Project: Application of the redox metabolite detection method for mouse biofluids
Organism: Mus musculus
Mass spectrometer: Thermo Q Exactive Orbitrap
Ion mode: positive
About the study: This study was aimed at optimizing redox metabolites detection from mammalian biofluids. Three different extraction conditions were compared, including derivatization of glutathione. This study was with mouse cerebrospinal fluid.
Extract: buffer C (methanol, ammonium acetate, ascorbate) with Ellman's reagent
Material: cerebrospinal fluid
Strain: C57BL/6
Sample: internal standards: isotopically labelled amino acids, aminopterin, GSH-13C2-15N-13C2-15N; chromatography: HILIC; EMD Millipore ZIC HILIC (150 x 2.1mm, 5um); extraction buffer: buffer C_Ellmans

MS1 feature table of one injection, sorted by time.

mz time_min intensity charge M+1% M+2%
327.252 12.58 2.1e4 - - -
196.980 12.58 1.9e4 - - -
277.179 12.58 1.9e4 - - -
261.993 12.62 2.8e4 - - -
83.060 12.62 2.5e4 - - -
167.154 12.62 2.1e4 - - -
400.350 12.62 2.1e4 - - -
166.107 12.62 2.0e4 - - -
184.943 12.62 1.8e4 - - -
220.925 12.66 3.7e4 - - -
174.992 12.66 2.8e4 - - -
332.999 12.66 2.7e4 - - -
557.246 12.66 2.5e4 - - -
118.068 12.66 2.3e4 - - -
186.149 12.69 3.4e4 - - -
223.063 12.69 3.3e4 - - -
409.183 12.69 2.5e4 - - -
332.005 12.69 2.2e4 - - -
112.039 12.69 2.0e4 - - -
188.129 12.69 2.0e4 - - -
273.960 12.69 2.0e4 - - -
209.153 12.73 3.6e4 - - -
98.984 12.73 3.4e4 - - -
268.190 12.73 2.6e4 - - -
350.326 12.73 2.4e4 - - -
190.050 12.73 2.4e4 - - -
183.138 12.73 2.4e4 - - -
127.112 12.73 2.3e4 - - -
261.121 12.73 2.2e4 - - -
252.159 12.73 2.2e4 - - -
164.136 12.73 2.0e4 - - -
225.196 12.73 1.9e4 - - -
130.933 12.77 3.0e4 - - -
363.055 12.77 3.0e4 - - -
139.075 12.77 2.6e4 - - -
148.025 12.77 2.5e4 - - -
111.117 12.77 2.1e4 - - -
195.974 12.77 2.0e4 - - -
280.983 12.77 1.9e4 - - -
180.159 12.80 3.0e4 - - -
